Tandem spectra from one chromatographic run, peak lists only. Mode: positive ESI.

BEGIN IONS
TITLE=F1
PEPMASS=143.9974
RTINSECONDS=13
84.9604 100
84.0817 60
72.0814 13
113.0301 5
110.0715 5
102.9689 4
112.1131 4
END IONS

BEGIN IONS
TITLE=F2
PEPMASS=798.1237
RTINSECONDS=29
177.1021 100
160.0761 95
178.1055 15
161.0792 10
622.0276 5
END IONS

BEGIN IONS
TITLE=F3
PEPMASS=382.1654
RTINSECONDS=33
202.0388 100
184.0285 91
220.0500 33
283.0964 14
84.9608 9
156.0331 9
174.0434 8
203.0436 7
301.1067 6
185.0323 5
138.0224 5
END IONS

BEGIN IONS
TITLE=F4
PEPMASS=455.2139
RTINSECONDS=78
223.0714 100
195.0770 60
116.0706 14
224.0726 12
196.0799 8
294.1466 7
161.0721 5
322.1390 5
END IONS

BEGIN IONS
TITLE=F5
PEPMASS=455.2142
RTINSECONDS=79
223.0716 100
195.0762 70
116.0713 16
224.0738 15
196.0812 12
294.1459 7
232.1444 4
213.0879 4
END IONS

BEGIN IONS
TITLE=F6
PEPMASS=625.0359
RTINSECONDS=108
622.0285 100
623.0314 16
540.0064 11
477.9903 5
END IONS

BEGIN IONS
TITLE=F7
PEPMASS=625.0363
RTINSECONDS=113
622.0281 100
623.0317 18
540.0067 12
477.9905 4
END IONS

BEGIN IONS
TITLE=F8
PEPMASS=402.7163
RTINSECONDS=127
120.0809 100
244.1638 29
187.1074 15
159.0746 13
188.1105 12
219.1469 11
84.0802 9
115.9595 8
215.1042 6
84.0463 6
121.0856 6
70.0634 6
119.0493 5
END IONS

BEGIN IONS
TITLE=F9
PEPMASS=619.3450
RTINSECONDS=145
540.0071 100
477.9893 39
558.0167 34
393.9720 24
475.9936 21
455.9875 20
415.9719 15
413.9792 12
331.9539 12
541.0089 9
351.9622 8
289.9438 7
269.9372 5
291.9391 5
373.9651 5
395.9636 5
387.2034 4
458.2774 4
END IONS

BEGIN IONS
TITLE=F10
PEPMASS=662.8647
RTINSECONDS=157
622.0314 100
215.1408 24
662.8640 20
491.2848 14
173.0909 12
243.1348 10
227.1030 10
623.0272 9
326.1632 9
355.1944 8
491.7748 8
211.1122 8
244.1389 7
539.9998 7
175.1215 7
513.3162 7
541.7985 7
116.0697 6
345.1802 5
END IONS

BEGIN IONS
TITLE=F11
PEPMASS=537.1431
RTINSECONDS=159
223.0283 100
241.0388 67
205.0172 66
371.0807 63
259.0491 14
389.0922 11
372.0826 9
206.0201 7
242.0407 6
224.0301 6
129.1030 4
173.0919 4
END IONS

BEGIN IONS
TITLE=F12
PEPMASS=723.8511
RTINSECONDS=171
235.1449 100
263.1393 64
136.0744 52
486.2304 25
362.2058 17
543.2491 14
236.1440 12
402.2453 12
214.1194 11
175.1182 11
264.1424 10
486.7356 9
197.0918 8
137.0810 7
169.0970 7
72.0833 7
233.0901 7
215.1221 7
487.2352 6
645.3359 6
377.1482 6
155.0801 6
186.1249 6
287.1357 6
723.8607 5
476.2501 5
70.0668 5
543.7512 5
END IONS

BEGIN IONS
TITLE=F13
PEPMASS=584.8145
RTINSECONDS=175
215.1398 100
469.2439 23
223.1556 22
413.2295 22
226.1202 21
197.1289 20
357.2153 20
243.1345 18
326.1701 17
70.0663 16
86.0980 16
413.7279 13
227.1040 12
340.1610 12
242.1528 12
292.1631 12
173.0975 10
129.1016 10
244.1301 10
208.1110 10
344.1803 10
195.0791 10
346.2246 9
355.1958 9
102.0551 9
437.2045 9
187.1115 9
373.1913 9
END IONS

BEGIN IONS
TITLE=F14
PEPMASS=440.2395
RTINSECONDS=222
120.0807 100
243.1449 44
357.1873 34
166.0876 33
226.1192 27
86.0980 21
208.1070 19
70.0662 19
217.1332 18
129.1017 17
209.0926 17
245.1311 15
340.1593 14
225.1344 13
195.0761 13
339.1792 12
279.1726 11
110.0722 11
167.0859 11
121.0840 9
368.1899 9
351.1685 8
84.0800 8
437.2190 8
191.0810 8
271.1417 8
359.1723 7
244.1466 7
END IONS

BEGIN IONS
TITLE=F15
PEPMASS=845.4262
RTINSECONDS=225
203.1029 100
216.0988 12
375.2059 11
234.1187 10
262.1176 10
204.1064 7
173.0876 6
523.7513 5
376.2119 5
329.1800 5
129.1023 5
786.3751 4
END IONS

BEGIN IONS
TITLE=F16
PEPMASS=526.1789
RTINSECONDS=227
503.1624 100
485.1530 62
504.1655 32
486.1599 22
120.0813 12
405.1967 12
505.1681 9
524.2846 9
387.1818 9
467.1372 7
487.1537 6
521.1718 6
214.9535 6
369.1774 6
388.1988 5
423.1972 5
215.1363 5
173.1262 4
198.0887 4
END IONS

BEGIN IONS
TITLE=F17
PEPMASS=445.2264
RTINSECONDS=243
216.1387 100
401.2367 41
202.1234 29
188.1087 20
217.1414 16
327.1377 12
185.0996 10
154.1329 8
234.0957 5
403.2480 4
233.0831 4
END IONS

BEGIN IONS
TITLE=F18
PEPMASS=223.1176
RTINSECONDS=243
174.0922 100
202.1236 99
188.1065 25
173.0852 18
126.0245 18
127.0323 17
175.0949 14
170.0759 13
205.0544 11
203.1265 10
159.1035 10
147.0715 9
220.0808 9
185.0987 9
187.1005 8
146.0977 7
99.0154 7
125.0157 6
146.0603 6
158.0938 6
189.1148 6
186.1006 5
152.0036 5
145.0898 5
176.0509 5
160.1276 5
160.0728 4
END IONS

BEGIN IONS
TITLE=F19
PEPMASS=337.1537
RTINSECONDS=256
337.1529 100
322.1328 48
309.1223 12
323.1352 12
321.1239 11
293.0932 8
308.1199 8
294.0962 6
269.0979 5
279.0784 5
310.1285 4
241.0626 4
164.0736 3
END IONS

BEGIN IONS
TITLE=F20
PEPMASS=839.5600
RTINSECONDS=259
512.3444 100
399.2617 70
625.4279 62
215.1411 50
286.1755 41
494.3326 38
328.2238 31
513.3490 29
441.3105 27
381.2537 23
626.4296 21
607.4200 19
310.2135 18
423.2966 17
484.3522 15
371.2668 13
495.3376 12
227.1743 12
608.4221 11
400.2658 11
287.1823 10
298.2132 10
185.1275 9
514.3533 9
199.1814 9
86.0955 8
187.1449 7
485.3493 6
END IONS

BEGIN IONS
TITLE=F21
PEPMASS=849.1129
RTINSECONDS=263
579.0598 100
271.0603 72
597.0747 60
363.0405 37
580.0625 36
345.0298 27
598.0695 26
327.0175 22
309.0076 21
272.0660 9
581.0675 9
346.0353 7
599.0766 7
444.0298 5
364.0485 5
464.2892 5
328.0218 4
END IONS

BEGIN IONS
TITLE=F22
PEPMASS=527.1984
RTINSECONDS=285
411.2209 100
527.1999 78
429.2318 77
393.2102 68
447.2384 30
509.1869 27
412.2217 23
394.2104 22
491.1786 17
465.2481 12
430.2369 10
107.0875 8
431.2333 7
413.2731 7
211.1457 6
159.1193 6
355.2675 6
303.1324 6
448.2420 6
510.1873 5
492.1877 5
121.0655 5
223.1468 5
173.1333 5
165.0915 5
END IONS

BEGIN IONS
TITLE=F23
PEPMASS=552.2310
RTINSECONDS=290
413.2371 100
395.2276 99
493.1924 91
511.2027 67
431.2479 45
494.1968 36
414.2395 29
396.2304 28
512.2078 24
393.2101 21
411.2190 21
432.2523 18
549.3517 11
429.2351 10
495.2036 9
147.1180 9
491.1781 9
509.1919 8
527.1987 7
357.2788 7
415.2413 7
513.2059 6
394.2174 6
496.1983 5
412.2306 5
447.2454 5
529.2090 4
530.2170 4
END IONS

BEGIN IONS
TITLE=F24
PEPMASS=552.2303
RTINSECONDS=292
395.2266 100
413.2388 99
493.1953 76
511.2040 48
431.2459 38
414.2368 32
411.2215 30
393.2121 27
527.1990 21
412.2249 18
494.1955 18
509.1879 18
495.1900 16
491.1788 14
549.3416 14
396.2358 13
432.2452 12
512.2069 11
215.1797 10
293.2267 10
426.2986 9
510.2046 9
463.2393 8
430.2331 7
503.2655 7
513.1975 7
319.1611 7
529.2111 7
END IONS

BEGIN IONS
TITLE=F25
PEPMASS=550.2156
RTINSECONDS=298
527.1992 100
447.2411 78
509.1898 41
429.2328 39
411.2207 35
528.2046 30
545.2058 23
448.2500 19
529.2133 18
412.2279 14
511.2015 14
413.2345 12
510.1915 12
493.1893 11
431.2487 10
548.3345 8
395.2198 7
430.2334 7
530.2189 6
546.1953 6
417.3429 6
449.2553 6
547.3109 6
500.2789 6
393.2104 6
END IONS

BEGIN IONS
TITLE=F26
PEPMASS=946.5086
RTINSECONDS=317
357.2790 100
358.2827 25
423.3616 11
441.3721 9
339.2693 8
375.2886 6
442.3783 5
END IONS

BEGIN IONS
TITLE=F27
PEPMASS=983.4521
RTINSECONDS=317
397.2720 100
885.4860 56
886.4827 33
398.2728 30
787.5257 18
511.2027 18
357.2805 17
529.2079 15
887.4907 14
517.2162 13
547.2295 11
530.2226 8
512.2067 7
888.4854 7
548.2303 5
358.2906 4
399.2828 4
END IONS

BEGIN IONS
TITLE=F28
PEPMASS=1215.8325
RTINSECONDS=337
823.5405 100
824.5439 51
825.5459 16
841.5519 9
805.5316 7
1215.8293 5
842.5563 4
END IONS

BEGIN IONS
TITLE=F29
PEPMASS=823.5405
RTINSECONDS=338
823.5396 100
821.5264 55
805.5261 18
429.2442 18
431.2483 16
465.2542 11
449.2607 11
467.2676 10
413.2347 9
806.5287 7
430.2512 6
447.2403 6
357.2801 6
432.2557 5
466.2570 5
450.2563 5
435.2530 5
807.5303 4
820.5211 3
626.3809 3
788.5234 3
355.2629 3
787.5142 3
414.2448 3
373.2740 3
627.3889 2
END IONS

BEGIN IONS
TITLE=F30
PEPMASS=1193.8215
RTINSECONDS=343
413.2668 100
414.2696 23
803.5407 17
804.5389 11
411.2480 7
412.2582 5
415.2670 4
END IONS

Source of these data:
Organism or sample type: Acinonyx jubatus
Mass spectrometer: maXis
Study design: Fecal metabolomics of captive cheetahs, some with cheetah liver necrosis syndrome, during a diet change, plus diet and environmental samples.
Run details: material: feces; health: unhealthy (liver necrosis syndrome or other condition)
Dataset: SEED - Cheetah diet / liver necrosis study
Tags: cheetah, liver, diet, food, fecal
MassIVE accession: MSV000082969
